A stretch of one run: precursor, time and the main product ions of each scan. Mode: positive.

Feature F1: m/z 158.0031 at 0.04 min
#mass/charge	intensity
78.9972	0.071
97.0077	0.421
106.9920	0.386
120.0236	0.011
125.0026	1.000
130.0078	0.011
148.0186	0.019
158.0030	0.020

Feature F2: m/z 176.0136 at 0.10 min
#mass/charge	intensity
78.9974	0.053
82.0528	0.065
95.0605	0.019
97.0077	0.276
104.0082	0.014
106.9920	0.229
120.0240	0.011
122.0194	1.000
125.0027	0.638
130.0084	0.019
134.0714	0.030
135.0791	0.041
138.0344	0.011
145.0357	0.010
148.0186	0.055
158.0033	0.154
166.0295	0.093
176.0137	0.107

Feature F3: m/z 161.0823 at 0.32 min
#mass/charge	intensity
78.0341	0.014
79.0293	0.141
80.0496	0.057
92.0496	0.108
93.0448	0.658
94.0404	0.022
94.0525	0.044
95.0605	0.215
96.0445	0.295
105.0449	0.024
105.0699	0.028
107.0605	0.074
108.0557	0.077
110.0602	0.017
111.0554	0.088
119.0605	0.223
119.0859	0.012
120.0557	0.958
121.0636	0.304
123.0556	0.017
124.0504	0.012
133.1018	0.016
134.0714	0.207
136.0508	0.051
144.0555	0.017
146.0723	0.022
161.0826	1.000

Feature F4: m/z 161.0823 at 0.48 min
#mass/charge	intensity
78.0339	0.013
79.0294	0.091
79.0420	0.015
80.0497	0.033
81.0450	0.014
92.0496	0.083
93.0448	0.556
94.0402	0.035
94.0526	0.046
95.0605	0.159
96.0445	0.251
105.0449	0.043
107.0603	0.053
108.0557	0.059
110.0603	0.033
111.0555	0.089
119.0606	0.185
120.0558	0.916
121.0398	0.010
121.0636	0.289
133.1016	0.025
134.0713	0.171
136.0508	0.040
144.0559	0.034
146.0590	0.015
161.0826	1.000

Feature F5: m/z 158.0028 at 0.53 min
#mass/charge	intensity
78.9971	0.232
97.0075	0.479
106.9918	0.864
125.0023	1.000
130.0075	0.010
158.0027	0.029

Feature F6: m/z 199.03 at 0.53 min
#mass/charge	intensity
78.9972	0.041
97.0076	0.191
106.9919	0.431
125.0025	1.000
130.0078	0.013
148.0186	0.020
158.0030	0.404
176.0134	0.249

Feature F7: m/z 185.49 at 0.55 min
#mass/charge	intensity
75.9456	0.041
84.9458	0.013
92.9482	0.025
93.9560	0.019
98.9614	0.061
99.9692	0.037
102.9564	0.041
114.9564	0.262
115.9642	0.201
116.9720	0.605
117.9798	1.000
118.9839	0.010
125.9723	0.012
132.9669	0.225
133.9747	0.096
135.9904	0.031
139.9879	0.103
140.9959	0.026
143.9589	0.023
148.9617	0.016
150.9776	0.050
161.9697	0.215
166.9714	0.074
168.9897	0.021
173.9819	0.145
179.9800	0.019

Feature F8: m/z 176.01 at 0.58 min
#mass/charge	intensity
78.9971	0.060
93.9012	0.015
97.0075	0.293
106.9918	0.514
120.0235	0.013
125.0023	1.000
130.0076	0.028
148.0183	0.040
151.9397	0.029
152.9380	0.046
158.0027	0.254
176.0132	0.075

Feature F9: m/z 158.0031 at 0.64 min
#mass/charge	intensity
78.9971	0.084
97.0076	0.455
106.9919	0.450
120.0236	0.010
125.0024	1.000
130.0077	0.014
148.0184	0.020
158.0028	0.019

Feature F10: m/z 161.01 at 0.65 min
#mass/charge	intensity
78.9973	0.038
97.0078	0.210
102.0131	0.038
119.9793	0.019
120.0237	0.446
137.9899	1.000
138.0342	0.098

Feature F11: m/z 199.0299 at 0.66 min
#mass/charge	intensity
78.9972	0.033
97.0077	0.189
106.9920	0.393
125.0026	1.000
130.0079	0.014
148.0186	0.021
158.0031	0.417
176.0136	0.274
184.9377	0.012
184.9689	0.010

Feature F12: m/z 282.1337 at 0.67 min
#mass/charge	intensity
80.0497	0.016
94.0652	0.015
105.0700	0.025
107.0856	0.018
111.0805	0.019
131.0856	0.019
132.0808	0.025
149.0963	0.095
151.0755	0.101
160.0759	0.034
172.0606	0.014
176.1072	0.023
178.0864	0.151
190.1226	0.014
191.1067	0.064
194.1177	0.114
206.0813	0.016
212.9324	0.059
218.1179	0.026
222.1128	0.031
224.0921	0.143
230.9431	0.014
236.1283	0.303
240.1232	0.063
240.9272	0.024
258.9371	0.014
264.1228	0.022
282.1335	1.000

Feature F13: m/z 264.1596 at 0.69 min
#mass/charge	intensity
166.9712	0.017
178.9714	0.182
180.1386	0.013
181.1462	0.025
192.0031	0.021
194.9664	0.048
196.0970	0.109
208.9820	0.034
218.1181	0.012
222.9615	1.000
226.9279	0.010
233.9616	0.027
235.9930	0.057
240.8988	0.021
240.9718	0.226
246.1127	0.036
246.1502	0.014
247.9586	0.065
254.0035	0.032
256.9639	0.066
261.9551	0.016
264.1597	0.989

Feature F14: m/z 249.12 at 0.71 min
#mass/charge	intensity
113.9638	0.034
127.9797	0.046
145.9901	0.040
147.0233	0.029
163.0182	0.040
166.8665	0.045
166.9716	0.055
171.0236	0.080
174.9532	0.058
175.0184	0.049
177.0342	0.033
184.9376	0.695
184.9826	0.028
187.1235	0.043
189.0342	0.090
191.0493	0.036
202.9481	0.850
212.9330	0.053
217.0293	0.034
220.9584	0.028
224.9280	0.070
225.9302	0.139
230.8987	0.041
230.9407	0.025
231.1144	0.069
234.9305	0.058
234.9523	0.078
249.1238	1.000

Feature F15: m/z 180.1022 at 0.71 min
#mass/charge	intensity
78.9973	0.037
97.0078	0.249
111.0234	0.113
114.9738	0.038
116.9722	0.054
120.0238	0.100
121.0650	0.054
121.0887	0.071
121.9659	0.030
128.9895	0.118
130.0083	0.045
137.9899	0.155
138.0345	0.065
139.0181	0.020
139.0297	0.034
147.9743	0.079
148.0187	0.242
152.0214	0.025
155.9336	0.031
156.9359	0.047
156.9866	0.689
157.0092	0.224
162.0915	0.060
165.9850	0.397
166.0294	0.348
174.9851	0.502
174.9980	0.079
180.1020	1.000

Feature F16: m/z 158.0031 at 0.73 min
#mass/charge	intensity
78.9972	0.166
97.0076	0.450
106.9918	0.636
125.0024	1.000
130.0076	0.010
148.0184	0.011
158.0028	0.024

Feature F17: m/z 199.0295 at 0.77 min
#mass/charge	intensity
78.9973	0.035
97.0077	0.187
106.9920	0.405
125.0026	1.000
130.0079	0.013
148.0186	0.019
158.0031	0.429
168.9746	0.019
174.9852	0.013
176.0135	0.282
184.9692	0.033

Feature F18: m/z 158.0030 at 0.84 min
#mass/charge	intensity
78.9972	0.154
97.0076	0.449
106.9919	0.592
125.0024	1.000
148.0184	0.010
158.0027	0.023

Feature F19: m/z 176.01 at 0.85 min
#mass/charge	intensity
78.9971	0.051
97.0076	0.273
106.9919	0.430
120.0236	0.012
125.0024	1.000
130.0077	0.020
148.0184	0.039
153.0139	0.010
158.0029	0.227
166.0290	0.013
176.0133	0.131

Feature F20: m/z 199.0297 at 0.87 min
#mass/charge	intensity
78.9973	0.036
97.0077	0.184
106.9920	0.408
125.0026	1.000
130.0079	0.012
148.0187	0.019
158.0031	0.434
176.0136	0.281
188.9733	0.011

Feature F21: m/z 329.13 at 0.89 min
#mass/charge	intensity
197.0923	0.033
222.9568	0.043
238.9509	0.042
254.9449	0.047
256.9612	0.045
266.9448	0.098
268.1057	0.034
272.9563	0.073
273.9349	0.057
282.9396	0.093
283.0922	0.048
283.1288	0.077
284.9557	1.000
296.0988	0.033
300.9505	0.379
310.9345	0.355
314.1114	0.045
329.1342	0.680

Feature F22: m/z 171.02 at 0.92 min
#mass/charge	intensity
78.9973	0.104
89.0711	0.015
97.0077	0.816
102.0131	0.030
120.0237	0.467
121.9501	0.010
125.0026	0.011
126.9555	0.021
130.0081	0.555
131.0286	0.011
133.0077	0.039
135.0234	0.014
144.9662	0.023
147.0234	0.137
147.9454	0.015
148.0186	1.000
161.0391	0.035
171.0231	0.095

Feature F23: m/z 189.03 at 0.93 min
#mass/charge	intensity
78.9973	0.078
97.0078	0.580
106.9921	0.332
113.9641	0.036
120.0236	0.044
121.0078	0.048
121.9728	0.075
125.0027	1.000
126.9556	0.048
133.0078	0.153
137.9897	0.053
138.0345	0.042
147.0233	0.218
148.0187	0.193
149.0032	0.037
151.0184	0.134
159.0235	0.059
161.0027	0.064
161.0391	0.211
163.0178	0.040
165.9852	0.141
166.0294	0.357
171.0235	0.513
171.0594	0.064
175.0179	0.047
177.0340	0.079
179.0133	0.052
179.0494	0.070

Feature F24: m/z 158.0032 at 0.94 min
#mass/charge	intensity
78.9972	0.162
97.0076	0.457
106.9919	0.645
125.0024	1.000
148.0184	0.011
158.0028	0.024

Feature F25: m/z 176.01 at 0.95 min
#mass/charge	intensity
78.9971	0.048
97.0076	0.261
106.9919	0.417
120.0236	0.012
125.0024	1.000
130.0077	0.024
148.0184	0.041
158.0029	0.232
166.0290	0.013
176.0134	0.129

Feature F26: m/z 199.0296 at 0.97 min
#mass/charge	intensity
78.9972	0.037
97.0077	0.189
106.9920	0.402
125.0026	1.000
130.0079	0.013
148.0186	0.023
158.0030	0.426
176.0135	0.284

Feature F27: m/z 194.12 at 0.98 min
#mass/charge	intensity
85.0293	0.009
86.0966	0.041
107.0491	0.043
125.0026	0.015
127.0391	0.013
135.0442	0.603
138.0665	0.070
142.9786	0.010
148.0185	0.021
149.1076	0.007
156.0768	0.017
158.0028	0.010
163.0612	0.012
166.0290	0.042
166.0858	0.008
170.9727	0.023
171.0245	0.012
175.1192	0.033
176.0133	0.020
176.0696	0.010
176.1073	0.021
179.0796	0.009
179.9567	0.007
181.0711	0.009
194.1173	1.000

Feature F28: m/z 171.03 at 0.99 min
#mass/charge	intensity
78.9973	0.094
89.0712	0.011
97.0077	0.789
102.0131	0.031
120.0237	0.448
130.0081	0.565
133.0078	0.012
140.1071	0.015
147.0233	0.016
147.9454	0.011
148.0186	1.000

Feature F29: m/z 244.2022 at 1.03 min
#mass/charge	intensity
83.0857	0.034
100.0757	0.031
100.1121	0.949
111.0441	0.021
114.0915	0.030
117.1387	0.050
128.0706	0.056
131.1180	0.016
139.0867	0.016
209.1651	0.322
210.1501	0.010
227.1757	0.247
229.9570	0.016
244.2021	1.000

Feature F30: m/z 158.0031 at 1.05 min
#mass/charge	intensity
78.9971	0.135
97.0075	0.439
106.9918	0.602
125.0023	1.000
130.0076	0.011
148.0184	0.011
158.0028	0.024

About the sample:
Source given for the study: Pseudonitzschia
MS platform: Q-Exactive
Run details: setting: coastal seawater site; material: coastal seawater dissolved organic matter; extract: unfiltered
Dataset: Pseudonitzschia Metabolomes
Tags: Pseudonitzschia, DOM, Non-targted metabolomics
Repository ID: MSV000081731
